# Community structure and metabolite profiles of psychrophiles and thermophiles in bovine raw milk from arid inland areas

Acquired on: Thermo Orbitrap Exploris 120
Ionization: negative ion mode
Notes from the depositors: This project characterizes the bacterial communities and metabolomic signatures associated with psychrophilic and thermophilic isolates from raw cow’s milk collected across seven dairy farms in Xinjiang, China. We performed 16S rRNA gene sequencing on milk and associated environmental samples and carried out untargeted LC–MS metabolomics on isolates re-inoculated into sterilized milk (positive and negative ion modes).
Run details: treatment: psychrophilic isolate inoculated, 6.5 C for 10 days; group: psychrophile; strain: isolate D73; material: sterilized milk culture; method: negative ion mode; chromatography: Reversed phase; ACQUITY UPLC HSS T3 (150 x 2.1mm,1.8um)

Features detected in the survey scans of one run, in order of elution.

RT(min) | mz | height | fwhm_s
1.34 | 218.9638 | 7.7e4 | 61
1.34 | 337.0161 | 2.3e4 | 29
1.35 | 182.0462 | 8.5e4 | 10
1.35 | 173.0559 | 1.7e4 | 18
1.36 | 313.9316 | 3.3e4 | 35
1.36 | 351.8600 | 2.9e4 | 42
1.36 | 286.9126 | 4.3e4 | 44
1.36 | 111.0454 | 2.0e4 | 68
1.36 | 339.0725 | 1.4e4 | 4
1.37 | 114.9344 | 7.0e4 | 20
1.37 | 117.9289 | 1.5e5 | 2
1.38 | 200.9867 | 2.4e4 | 10
1.38 | 310.9027 | 1.5e4 | 26
1.39 | 111.0203 | 6.0e4 | 1
1.39 | 140.9864 | 1.6e4 | 53
1.40 | 101.0247 | 1.0e5 | 3
1.40 | 122.0250 | 4.8e4 | 66
1.40 | 242.9440 | 4.3e4 | 40
1.40 | 116.9235 | 1.3e4 | 7
1.40 | 466.9740 | 1.5e4 | 27
1.41 | 112.9859 | 1.5e5 | 5
1.41 | 129.0560 | 1.3e5 | 3
1.41 | 200.9530 | 1.2e4 | 34
1.42 | 101.0247 | 1.0e5 | 3
1.42 | 269.0284 | 4.3e4 | 39
1.42 | 176.8951 | 3.3e4 | 87
1.42 | 424.9888 | 2.9e4 | 36
1.43 | 130.0876 | 5.8e4 | 37
1.43 | 165.0197 | 7.2e4 | 118
1.43 | 193.9113 | 1.6e4 | 86
1.44 | 135.8951 | 1.4e4 | 9
1.45 | 350.8610 | 1.2e5 | 73
1.45 | 175.0498 | 2.4e4 | 102
1.45 | 173.0358 | 1.4e4 | 5
1.45 | 275.8805 | 1.3e4 | 38
1.46 | 101.0247 | 9.6e4 | 6
1.46 | 288.9095 | 2.2e4 | 30
1.46 | 209.0822 | 1.4e4 | 9
1.48 | 129.0560 | 1.3e5 | 13
1.48 | 116.9233 | 1.2e4 | 5
1.48 | 112.9859 | 1.3e5 | 11
1.48 | 154.9477 | 4.9e4 | 58
1.49 | 318.8487 | 3.0e4 | 89
1.50 | 111.0203 | 5.8e4 | 7
1.50 | 240.8713 | 1.4e5 | 120
1.50 | 113.0247 | 2.7e4 | 80
1.51 | 273.8835 | 1.5e5 | 119
1.51 | 210.9321 | 6.7e4 | 77
1.51 | 116.9317 | 2.3e4 | 2
1.51 | 352.8578 | 1.7e4 | 34
1.51 | 368.8717 | 3.2e4 | 38
1.52 | 292.8920 | 1.7e4 | 23
1.52 | 117.0196 | 3.8e4 | 113
1.52 | 290.8944 | 3.1e4 | 58
1.52 | 197.9033 | 2.9e4 | 90
1.52 | 428.8386 | 1.9e4 | 43
1.53 | 145.0510 | 6.7e4 | 65
1.54 | 405.1443 | 2.0e4 | 5
1.55 | 219.0515 | 1.3e4 | 25
1.55 | 348.0123 | 2.1e4 | 40
1.56 | 101.0247 | 9.4e4 | 10
1.57 | 237.8716 | 9.7e4 | 119
1.57 | 312.8500 | 1.9e4 | 12
1.57 | 132.9238 | 1.5e4 | 6
1.57 | 126.0311 | 1.2e4 | 3
1.58 | 114.9344 | 7.1e4 | 13
1.58 | 270.8893 | 4.1e4 | 106
1.59 | 274.8812 | 7.1e4 | 112
1.60 | 196.9104 | 7.2e4 | 105
1.60 | 194.8944 | 3.3e4 | 111
1.60 | 209.9346 | 1.9e4 | 37
1.60 | 194.9215 | 1.4e4 | 48
1.60 | 173.0356 | 1.4e4 | 6
1.60 | 241.8704 | 1.3e4 | 7
1.60 | 235.9540 | 4.1e4 | 64
1.60 | 155.0102 | 2.7e4 | 110
1.63 | 117.9289 | 1.6e5 | 2
1.64 | 170.0180 | 1.2e4 | 52
1.64 | 342.7984 | 1.5e4 | 65
1.65 | 336.7965 | 1.4e4 | 16
1.65 | 117.9290 | 1.4e5 | 2
1.65 | 112.9553 | 1.5e4 | 33
1.66 | 194.9173 | 3.8e4 | 22
1.67 | 173.0558 | 1.8e4 | 11
1.67 | 194.8909 | 1.2e4 | 3
1.68 | 383.0090 | 1.3e4 | 49
1.68 | 314.8482 | 1.3e4 | 16
1.69 | 112.9859 | 9.1e4 | 4
1.69 | 111.0203 | 5.6e4 | 9
1.70 | 173.0358 | 1.4e4 | 2
1.70 | 114.9344 | 7.2e4 | 78
1.71 | 239.8718 | 6.0e4 | 112
1.71 | 396.9141 | 1.8e4 | 14
1.71 | 197.9102 | 1.5e4 | 75
1.72 | 294.8316 | 2.2e4 | 71
1.72 | 339.7967 | 1.8e4 | 62
1.74 | 117.9290 | 1.4e5 | 6
1.74 | 340.7964 | 3.7e4 | 82
1.75 | 194.8970 | 3.1e4 | 18
1.75 | 336.8992 | 1.2e4 | 8
1.75 | 315.8491 | 1.9e4 | 89
1.75 | 173.0567 | 1.8e4 | 2
1.76 | 320.8508 | 1.7e4 | 17
1.76 | 174.0492 | 1.7e5 | 197
1.76 | 117.9289 | 1.5e5 | 1
1.77 | 129.0196 | 4.6e4 | 78
1.77 | 276.9323 | 1.7e4 | 34
1.78 | 208.9350 | 1.6e5 | 86
1.78 | 238.0838 | 1.3e4 | 25
1.78 | 371.9983 | 1.2e4 | 4
1.78 | 327.9913 | 1.8e4 | 5
1.78 | 312.0139 | 1.7e4 | 5
1.79 | 347.0112 | 1.4e5 | 49
1.79 | 194.9173 | 4.3e4 | 11
1.79 | 266.0207 | 1.7e4 | 5
1.80 | 132.9237 | 1.7e4 | 5
1.80 | 234.8726 | 9.4e4 | 116
1.80 | 395.9787 | 1.3e4 | 5
1.81 | 112.9859 | 7.4e4 | 4
1.81 | 117.9289 | 1.4e5 | 2
1.81 | 236.8709 | 5.8e4 | 113
1.81 | 198.9545 | 3.5e4 | 73
1.81 | 195.9133 | 1.5e4 | 14
1.82 | 242.8735 | 6.3e4 | 110
1.82 | 214.9496 | 1.8e4 | 39
1.82 | 194.9175 | 3.5e4 | 6
1.82 | 173.0558 | 1.6e4 | 12
1.83 | 273.8916 | 1.5e5 | 163
1.83 | 101.0247 | 1.0e5 | 9
1.83 | 130.0594 | 1.2e4 | 16
1.84 | 238.8705 | 1.1e5 | 114
1.84 | 317.8490 | 1.5e4 | 42
1.85 | 398.7630 | 1.2e4 | 37
1.86 | 111.0203 | 5.6e4 | 7
1.86 | 316.8480 | 2.4e4 | 64
1.87 | 126.0312 | 1.2e4 | 7
1.88 | 194.9174 | 3.1e4 | 5
1.89 | 196.0111 | 1.4e4 | 6
1.90 | 130.0876 | 5.2e4 | 5
1.90 | 394.9130 | 1.2e4 | 12
1.91 | 337.7971 | 2.3e4 | 75
1.92 | 117.9290 | 1.4e5 | 7
1.93 | 112.9859 | 8.5e4 | 2
1.95 | 112.9861 | 7.2e4 | 3
1.95 | 334.7983 | 2.1e4 | 71
2.00 | 117.9290 | 1.2e5 | 3
2.01 | 129.0560 | 1.2e5 | 45
2.01 | 117.9289 | 1.3e5 | 4
2.01 | 194.9158 | 3.1e4 | 17
2.02 | 130.0876 | 5.5e4 | 43
2.03 | 111.0203 | 5.4e4 | 4
2.03 | 194.8971 | 3.4e4 | 21
2.06 | 195.9135 | 1.2e4 | 3
2.07 | 112.9859 | 7.8e4 | 6
2.07 | 338.7955 | 2.4e4 | 78
2.08 | 173.0358 | 1.2e4 | 5
2.09 | 111.0203 | 5.2e4 | 5
2.12 | 112.9865 | 6.0e4 | 1
2.13 | 117.9290 | 1.2e5 | 2
2.13 | 272.9597 | 1.9e4 | 38
2.16 | 158.9788 | 1.4e5 | 174
2.21 | 274.8911 | 3.6e4 | 123
2.22 | 111.0203 | 5.5e4 | 20
2.23 | 101.0247 | 9.6e4 | 11
2.25 | 160.9765 | 2.4e4 | 53
2.26 | 145.0509 | 5.1e4 | 131
2.28 | 444.9795 | 1.6e4 | 104
2.29 | 400.7634 | 1.7e4 | 57
2.31 | 315.0215 | 2.3e4 | 66
2.31 | 195.9132 | 1.2e4 | 14
2.31 | 140.9864 | 1.4e4 | 19
2.32 | 130.9839 | 2.0e4 | 48
2.37 | 126.0312 | 1.2e4 | 13
2.38 | 356.9244 | 2.1e4 | 79
2.38 | 173.0559 | 1.4e4 | 8
2.39 | 288.9370 | 7.4e4 | 145
2.40 | 194.8970 | 2.5e4 | 8
2.41 | 402.9173 | 1.3e4 | 43
2.41 | 217.8543 | 1.3e4 | 62
2.43 | 112.9863 | 6.7e4 | 2
2.44 | 117.9290 | 1.1e5 | 4
2.44 | 275.8889 | 1.9e4 | 94
2.44 | 289.9385 | 1.4e4 | 98
2.46 | 195.9138 | 1.4e4 | 27
2.47 | 173.0559 | 1.5e4 | 8
2.47 | 101.0247 | 9.3e4 | 3
2.47 | 112.9860 | 7.2e4 | 10
2.48 | 117.9290 | 1.2e5 | 4
2.50 | 194.9166 | 3.2e4 | 13
2.50 | 102.9338 | 1.8e4 | 30
2.52 | 117.9290 | 1.2e5 | 10
2.55 | 101.0247 | 9.0e4 | 5
2.59 | 111.0203 | 5.3e4 | 8
2.60 | 130.9839 | 1.9e4 | 81
2.62 | 101.0247 | 8.5e4 | 4
2.63 | 255.8809 | 3.9e4 | 135
2.63 | 194.9173 | 2.3e4 | 2
2.65 | 129.0196 | 3.5e4 | 56
2.66 | 351.8698 | 2.4e4 | 95
2.66 | 111.0203 | 5.7e4 | 6
2.66 | 194.8971 | 2.3e4 | 12
2.67 | 178.9492 | 1.5e4 | 113
2.67 | 195.9142 | 1.3e4 | 5
2.69 | 117.9289 | 1.1e5 | 4
2.69 | 100.9339 | 1.7e4 | 7
2.69 | 130.0876 | 4.8e4 | 3
2.69 | 102.9338 | 1.8e4 | 13
2.70 | 194.9167 | 2.3e4 | 5
2.71 | 130.0876 | 5.0e4 | 12
2.71 | 436.8677 | 1.5e4 | 83
2.72 | 195.9137 | 1.7e4 | 13
2.72 | 126.0311 | 1.3e4 | 3
2.73 | 101.0247 | 9.0e4 | 10
2.75 | 195.9140 | 1.5e4 | 3
2.76 | 100.9339 | 2.1e4 | 24
2.77 | 117.9289 | 1.1e5 | 10
2.77 | 128.0356 | 4.1e4 | 35
2.79 | 111.0203 | 5.6e4 | 3
2.80 | 195.9139 | 1.4e4 | 3
2.80 | 372.9020 | 2.4e4 | 111
2.81 | 194.9176 | 2.4e4 | 5
2.82 | 194.8971 | 2.2e4 | 9
2.87 | 111.0203 | 5.2e4 | 3
2.89 | 143.9159 | 1.4e5 | 96
2.90 | 129.0560 | 1.1e5 | 56
2.92 | 117.9289 | 1.0e5 | 5
2.93 | 111.0203 | 5.2e4 | 13
2.97 | 194.9170 | 2.2e4 | 8
2.98 | 130.0876 | 4.9e4 | 8
2.99 | 195.9140 | 1.8e4 | 37
3.00 | 478.9298 | 1.4e4 | 80
3.01 | 112.9859 | 6.0e4 | 6
3.02 | 194.9172 | 2.7e4 | 7
3.03 | 194.9175 | 1.7e4 | 6
3.03 | 102.9338 | 2.3e4 | 25
3.05 | 130.0876 | 5.0e4 | 4
3.05 | 194.8970 | 1.6e4 | 5
3.09 | 101.0247 | 8.4e4 | 15
3.09 | 113.0247 | 2.2e4 | 26
3.11 | 173.0553 | 1.3e4 | 3
3.13 | 434.8725 | 2.5e4 | 72
3.14 | 175.9598 | 2.1e4 | 116
3.15 | 194.9170 | 2.1e4 | 5
3.15 | 111.0203 | 5.0e4 | 11
3.16 | 290.9344 | 1.3e4 | 55
3.21 | 146.9615 | 6.5e4 | 160
3.22 | 460.9570 | 2.3e4 | 102
3.23 | 130.0876 | 4.7e4 | 6
3.23 | 194.9179 | 1.5e4 | 7
3.23 | 182.0462 | 1.3e5 | 33
3.24 | 418.8949 | 2.8e4 | 93
3.25 | 183.0496 | 1.3e4 | 13
3.25 | 300.9996 | 3.3e4 | 33
3.26 | 101.0247 | 8.1e4 | 3
3.28 | 323.8852 | 1.4e4 | 33
3.31 | 304.9146 | 9.8e4 | 106
3.32 | 101.0247 | 8.2e4 | 2
3.32 | 452.8454 | 2.3e4 | 66
3.32 | 324.8827 | 2.0e4 | 97
3.33 | 112.9864 | 5.2e4 | 2
3.34 | 111.0203 | 5.2e4 | 12
3.35 | 213.9641 | 2.8e4 | 5
3.36 | 194.9246 | 1.7e4 | 44
3.37 | 193.9270 | 1.3e4 | 77
3.40 | 194.9176 | 1.6e4 | 8
3.40 | 101.0247 | 8.8e4 | 5
3.41 | 130.0876 | 4.9e4 | 6
3.42 | 102.9338 | 2.4e4 | 25
3.42 | 390.8747 | 1.4e4 | 73
3.45 | 194.9245 | 1.7e4 | 5
3.45 | 209.0822 | 1.4e4 | 16
3.46 | 101.0247 | 7.9e4 | 2
3.46 | 194.9177 | 1.7e4 | 5
3.47 | 229.1449 | 1.2e4 | 6
3.49 | 173.0556 | 1.2e4 | 4
3.49 | 149.9372 | 1.2e4 | 86
3.50 | 276.9197 | 1.5e4 | 62
3.50 | 101.0246 | 8.0e4 | 3
3.50 | 122.0250 | 4.2e4 | 7
3.51 | 146.9236 | 3.9e4 | 153
3.51 | 465.1046 | 1.5e4 | 3
3.51 | 194.9175 | 1.9e4 | 3
3.53 | 195.9139 | 1.6e4 | 7
3.54 | 101.0246 | 7.5e4 | 1
3.54 | 130.0876 | 5.1e4 | 7
3.54 | 214.1452 | 2.1e4 | 3
3.56 | 194.9245 | 1.7e4 | 7
3.57 | 322.8874 | 4.7e4 | 106
3.57 | 194.9175 | 1.8e4 | 2
3.58 | 111.0202 | 5.3e4 | 14
3.58 | 130.0876 | 5.4e4 | 8
3.60 | 195.9137 | 1.4e4 | 3
3.60 | 148.9191 | 1.6e4 | 90
3.61 | 195.9139 | 1.5e4 | 4
3.64 | 192.9291 | 3.6e4 | 154
3.66 | 727.2473 | 1.3e4 | 2
3.66 | 126.0311 | 1.2e4 | 8
3.66 | 244.9978 | 1.2e4 | 19
3.66 | 102.9338 | 2.2e4 | 59
3.67 | 101.0247 | 8.5e4 | 3
3.68 | 183.1029 | 1.6e4 | 23
3.70 | 290.1727 | 1.2e4 | 2
3.72 | 191.0353 | 1.3e4 | 3
3.72 | 213.9641 | 1.2e4 | 9
3.72 | 421.1372 | 2.0e4 | 5
3.74 | 101.0247 | 8.4e4 | 7
3.75 | 195.9142 | 1.4e4 | 4
3.76 | 104.9292 | 1.3e4 | 45
3.77 | 207.0124 | 1.6e4 | 3
3.78 | 173.0556 | 1.3e4 | 5
3.78 | 213.0156 | 4.1e4 | 3
3.79 | 227.0387 | 3.2e4 | 3
3.79 | 194.9887 | 1.2e4 | 14
3.79 | 177.0195 | 5.0e4 | 3
3.80 | 509.2248 | 1.7e4 | 4
3.80 | 194.9169 | 2.7e4 | 5
3.82 | 195.9137 | 1.7e4 | 12
3.83 | 225.1136 | 1.7e4 | 5
3.83 | 121.0297 | 7.0e4 | 4
3.84 | 319.1337 | 2.0e4 | 6
3.85 | 213.0259 | 3.4e4 | 29
3.85 | 361.1507 | 1.4e4 | 4
3.86 | 228.0296 | 6.5e4 | 3
3.86 | 183.0049 | 3.7e4 | 12
3.86 | 230.0266 | 1.9e4 | 3
3.86 | 382.1293 | 1.2e4 | 7
3.86 | 291.0252 | 2.6e4 | 3
3.86 | 103.0403 | 1.9e4 | 5
3.86 | 345.9653 | 1.5e4 | 3
3.87 | 177.0559 | 6.8e4 | 3
3.87 | 355.1102 | 2.2e4 | 6
3.87 | 114.9862 | 1.8e4 | 2
3.87 | 101.0246 | 8.8e4 | 6
3.87 | 182.0098 | 4.3e4 | 16
3.88 | 169.0873 | 1.6e4 | 10
3.89 | 194.9168 | 2.5e4 | 6
3.89 | 166.0512 | 2.4e4 | 5
3.89 | 123.9023 | 4.6e4 | 9
3.89 | 450.9951 | 4.5e4 | 5
3.89 | 211.0985 | 2.5e4 | 12
3.89 | 275.0542 | 1.6e4 | 9
3.91 | 341.0736 | 9.7e4 | 3
3.92 | 221.0822 | 4.7e4 | 4
3.92 | 116.9265 | 1.9e4 | 2
3.92 | 101.0246 | 8.8e4 | 6
3.93 | 311.1980 | 4.2e4 | 3
3.94 | 228.1608 | 5.2e4 | 3
3.94 | 470.1357 | 1.9e4 | 4
3.95 | 243.1606 | 3.7e4 | 4
3.95 | 223.0978 | 1.5e4 | 5
3.96 | 137.0247 | 3.1e4 | 65
3.97 | 455.1497 | 8.2e4 | 2
3.97 | 194.9171 | 2.7e4 | 7
3.98 | 418.2200 | 2.1e4 | 2
3.98 | 173.0555 | 1.4e4 | 3
3.98 | 431.2293 | 1.9e4 | 2
3.99 | 457.1661 | 3.1e4 | 3
3.99 | 394.8680 | 1.8e4 | 29
3.99 | 185.1185 | 1.2e4 | 11
3.99 | 357.2400 | 1.8e5 | 3
4.01 | 315.1818 | 1.6e4 | 4
4.02 | 233.9860 | 2.5e4 | 2
4.02 | 173.0553 | 1.2e4 | 2
4.02 | 129.0559 | 1.1e5 | 30
4.02 | 194.9167 | 2.9e4 | 7
4.03 | 143.9159 | 1.7e5 | 59
4.03 | 101.0246 | 8.4e4 | 2
4.03 | 194.9245 | 1.7e4 | 48
4.03 | 383.0301 | 2.7e4 | 2
4.04 | 549.1048 | 1.5e4 | 2
4.05 | 179.9983 | 1.7e4 | 2
4.05 | 130.0876 | 6.6e4 | 24
4.06 | 123.9022 | 7.0e4 | 10
4.06 | 227.1291 | 2.9e4 | 7
4.07 | 173.0555 | 1.3e4 | 5
4.07 | 341.0736 | 2.7e4 | 2
4.08 | 194.9170 | 3.1e4 | 5
4.08 | 194.9173 | 2.5e4 | 3
4.08 | 197.0206 | 2.2e4 | 10
4.09 | 101.0246 | 8.4e4 | 4
4.09 | 303.0514 | 5.2e4 | 3
4.09 | 211.1342 | 1.3e4 | 13
4.10 | 257.1397 | 2.3e4 | 2
4.10 | 213.1498 | 2.2e4 | 2
4.10 | 266.0059 | 1.5e4 | 2
4.10 | 303.0039 | 2.3e4 | 75
4.10 | 253.1449 | 1.7e4 | 6
4.11 | 173.1184 | 1.2e4 | 7
4.12 | 143.9158 | 1.7e5 | 87
4.12 | 401.0881 | 3.6e4 | 2
4.12 | 197.1185 | 1.8e4 | 3
4.12 | 215.1290 | 1.3e4 | 10
4.13 | 323.0567 | 1.3e4 | 2
4.13 | 271.1204 | 5.2e4 | 4
4.13 | 196.0252 | 2.8e4 | 5
4.13 | 395.0720 | 1.9e4 | 3
4.14 | 447.1877 | 6.0e4 | 2
4.14 | 103.0403 | 1.7e4 | 4
4.14 | 122.0250 | 4.9e4 | 50
4.14 | 241.0543 | 4.6e4 | 2
